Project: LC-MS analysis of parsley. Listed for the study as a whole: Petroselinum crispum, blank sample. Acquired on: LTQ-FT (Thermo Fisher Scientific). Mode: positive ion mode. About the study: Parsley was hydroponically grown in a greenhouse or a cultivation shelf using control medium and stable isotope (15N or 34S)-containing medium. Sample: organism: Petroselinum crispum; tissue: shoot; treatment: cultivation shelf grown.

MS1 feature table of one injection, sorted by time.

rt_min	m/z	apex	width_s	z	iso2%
68.04	978.5009	3.1e4	35	-	-
68.04	843.0962	2.8e4	23	-	-
68.09	979.1059	6.3e4	59	-	-
68.09	839.4289	4.8e4	14	-	-
68.09	975.9116	3.6e4	53	-	-
68.09	979.5070	3.3e4	91	-	-
68.16	1356.1811	5.2e4	35	-	-
68.23	968.1208	5.1e4	63	-	-
68.23	978.9066	4.4e4	88	-	-
68.31	976.1098	3.6e4	59	-	-
68.52	583.2547	2.2e5	20	1	-
68.52	576.2946	2.7e4	20	-	-
68.63	313.2370	3.5e4	26	-	-
68.67	967.9261	2.9e4	31	-	-
68.75	668.3839	3.8e4	17	-	-
68.81	651.3565	8.0e4	19	-	-
68.81	614.2911	3.7e4	23	-	-
68.81	750.2021	2.4e4	34	-	-
68.90	328.2845	8.8e4	16	-	-
68.90	262.2163	3.1e4	23	-	-
68.90	203.1791	2.5e4	18	-	-
69.01	585.2681	2.6e4	30	-	-
69.01	1032.5233	2.2e4	25	-	-
69.13	490.2921	2.3e4	11	-	-
69.18	1120.6123	2.8e4	56	-	-
69.18	562.0739	2.4e4	49	-	-
69.24	1015.2658	1.3e5	28	2	-
69.24	1011.5210	1.1e5	24	2	-
69.24	1341.0760	1.1e5	24	-	-
69.24	1015.0169	6.8e4	28	-	-
69.24	1011.0226	4.5e4	24	-	-
69.24	843.0955	3.7e4	56	-	-
69.24	667.5230	2.5e4	22	-	-
69.24	677.0230	2.4e4	38	-	-
69.31	1001.7849	2.3e5	28	2	-
69.31	1015.5160	1.6e5	24	2	-
69.31	1002.5367	1.6e5	24	-	-
69.31	1341.3821	1.2e5	31	-	-
69.31	1001.5339	1.1e5	24	-	-
69.31	1011.2713	9.6e4	28	2	-
69.31	1348.3469	7.1e4	24	-	-
69.31	964.8265	3.4e4	131	-	-
69.31	614.7422	3.0e4	27	-	-
69.38	562.9524	3.6e4	215	-	-
69.38	485.2867	3.4e4	96	-	-
69.38	673.2208	2.7e4	24	-	-
69.38	1343.0278	2.7e4	22	-	-
69.38	747.0867	2.2e4	69	-	-
69.46	561.1955	2.8e4	89	-	-
69.56	653.2937	4.0e4	50	-	-
69.56	579.3139	3.2e4	59	-	-
69.56	618.4226	3.0e4	49	-	-
69.60	637.3191	3.3e4	27	1	-
69.60	645.2903	3.2e4	19	-	-
69.66	1005.7911	2.8e4	29	-	-
69.72	309.2056	3.8e4	23	-	-
69.72	597.3279	2.9e4	56	-	-
69.78	634.3155	1.7e5	21	1	-
69.78	1209.9017	4.3e4	38	-	-
69.78	632.3597	2.3e4	48	-	-
69.87	974.4877	1.0e5	21	1	-
69.87	1016.5008	3.8e4	34	-	-
70.07	843.1021	2.7e4	25	-	-
70.20	228.1955	4.0e4	28	-	-
70.20	291.1951	3.7e4	69	-	-
70.20	245.0805	3.5e4	23	-	-
70.51	648.3305	1.7e5	17	1	-
70.51	287.0911	6.1e4	26	-	-
70.63	562.9520	3.1e4	22	-	-
70.63	295.2260	2.7e4	30	-	-
70.66	1101.5491	6.9e4	16	2	-
70.66	1101.8049	6.6e4	28	-	-
70.66	1105.2850	4.4e4	16	2	-
70.66	341.2502	3.5e4	362	-	-
70.66	1122.3497	2.7e4	31	-	-
70.72	1091.8117	1.1e5	20	-	-
70.72	1105.5383	6.0e4	24	2	-
70.84	617.4197	9.2e4	39	1	-
71.22	232.0362	1.5e5	21	-	-
71.22	324.2067	3.4e4	45	-	-
71.27	217.0127	8.8e4	28	-	-
71.27	246.0518	4.3e4	17	-	-
71.27	702.4682	3.8e4	115	-	-
71.27	652.1504	3.7e4	23	-	-
71.32	467.0691	1.0e5	13	-	-
71.32	614.7417	6.6e4	55	-	-
71.32	519.2116	5.7e4	31	-	-
71.38	387.5483	8.3e4	23	-	-
71.38	562.9522	8.1e4	44	-	-
71.38	1120.6231	6.5e4	34	-	-
71.38	560.3221	6.3e4	40	-	-
71.38	563.8361	5.8e4	33	-	-
71.44	372.5428	1.7e5	23	2	-
71.44	962.2395	9.3e4	20	-	-
71.44	517.7184	8.4e4	44	-	-
71.44	747.0930	6.2e4	51	-	-
71.44	967.4145	6.1e4	40	-	-
71.44	677.0198	6.1e4	33	-	-
71.44	520.4656	5.5e4	40	-	-
71.44	480.4915	4.2e4	43	-	-
71.44	520.7141	4.1e4	37	-	-
71.44	216.0412	3.6e4	19	-	-
71.44	516.9704	3.4e4	22	-	-
71.44	560.7612	3.2e4	37	-	-
71.44	217.0371	2.2e4	26	-	-
71.49	452.0643	1.7e5	23	2	-
71.49	364.5571	9.2e4	23	-	-
71.49	675.7544	6.8e4	29	-	-
71.49	1122.3731	6.0e4	25	-	-
71.49	343.2658	3.5e4	287	-	-
71.54	174.0308	5.7e4	29	-	-
71.54	285.0353	5.6e4	26	-	-
71.54	297.5623	4.9e4	12	-	-
71.54	520.3373	4.3e4	40	-	-
71.59	561.1962	7.1e4	44	-	-
71.64	699.3543	1.7e5	19	-	-
71.64	515.3216	1.5e5	17	1	-
71.64	353.2676	1.5e5	19	-	-
71.64	715.3290	1.5e5	19	-	-
71.64	497.3096	1.4e5	19	-	-
71.75	783.2476	6.2e4	19	-	-
72.03	279.0931	5.7e4	19	-	-
72.16	327.2709	3.2e4	70	-	-
72.25	962.2564	3.6e4	20	-	-
72.25	652.1587	2.7e4	67	-	-
72.32	418.2220	5.4e4	31	-	-
72.32	432.2377	5.1e4	22	-	-
72.38	409.1617	1.1e5	35	1	-
72.38	795.3327	8.5e4	20	1	-
72.38	583.2540	8.3e4	20	1	-
72.38	285.1328	3.4e4	18	-	-
72.38	722.4230	3.4e4	23	-	-
72.38	967.4308	2.8e4	22	-	-
72.38	747.0881	2.3e4	23	-	-
72.42	267.1223	5.9e4	24	-	-
72.42	209.0807	4.3e4	27	-	-
72.42	1122.3653	2.2e4	20	-	-
72.49	843.0992	3.2e4	22	-	-
72.49	198.1849	2.3e4	63	-	-
72.55	249.2059	1.1e5	37	-	-
72.55	271.1878	6.9e4	37	-	-
72.81	955.5605	1.0e5	15	1	-
72.81	307.2265	6.7e4	15	-	-
72.81	233.1896	5.0e4	18	-	-
72.88	995.5535	2.2e5	18	1	-
72.88	1011.5258	1.3e5	18	1	-
72.88	967.4113	4.8e4	15	-	-
73.04	694.4003	1.1e5	13	-	-
73.09	614.7410	1.2e5	34	-	-
73.09	519.2137	9.6e4	23	-	-
73.09	253.1212	5.4e4	24	-	-
73.14	964.8287	1.8e5	38	-	-
73.14	517.7190	1.7e5	28	-	-
73.14	562.9511	1.6e5	34	-	-
73.14	962.2425	1.5e5	19	-	-
73.14	959.6832	1.5e5	28	-	-
73.14	750.2028	1.4e5	19	-	-
73.14	747.0920	1.2e5	38	-	-
73.14	524.1364	9.2e4	15	-	-
73.14	1127.6386	8.6e4	28	-	-
73.14	518.8363	7.1e4	38	-	-
73.14	520.4643	5.0e4	51	-	-
73.19	650.1747	1.6e5	15	2	-
73.19	560.3240	9.3e4	35	-	-
73.19	563.8333	8.3e4	42	-	-
73.19	253.0595	3.9e4	32	-	-
73.33	507.3469	6.0e4	15	-	-
73.51	476.2765	1.8e5	22	1	-
73.60	364.3213	6.0e4	23	-	-
73.68	324.1801	3.9e4	20	-	-
73.76	492.3080	2.7e4	23	-	-
73.98	487.2893	1.1e5	24	1	-
73.98	504.3161	7.0e4	24	1	-
73.98	325.2369	5.2e4	20	-	-
73.98	525.2446	5.1e4	20	-	-
73.98	509.2730	3.9e4	20	-	-
73.98	517.3510	3.2e4	24	-	-
74.04	387.1799	2.7e4	24	-	-
74.09	247.0600	2.6e4	85	-	-
74.09	652.1569	2.2e4	80	-	-
74.17	962.2346	2.6e4	38	-	-
74.55	1084.5606	3.6e4	19	1	-
75.00	650.2215	1.1e5	18	-	-
75.00	633.1989	8.0e4	19	-	-
75.06	765.6977	1.3e5	15	-	-
75.06	233.0441	1.2e5	23	-	-
75.06	642.2663	8.7e4	19	-	-
75.19	287.0589	5.8e4	27	-	-
75.19	286.0831	5.6e4	27	-	-
75.25	490.1331	2.3e5	30	2	-
75.25	517.7176	1.9e5	33	-	-
75.25	562.9532	1.8e5	37	-	-
75.25	959.6755	1.5e5	44	-	-
75.25	967.4147	1.5e5	30	-	-
75.25	561.1986	1.5e5	37	-	-
75.25	563.8336	1.3e5	44	-	-
75.25	1127.6321	9.5e4	48	-	-
75.25	460.7354	9.4e4	31	-	-
75.25	520.4655	7.6e4	34	-	-
75.25	520.3383	6.1e4	48	-	-
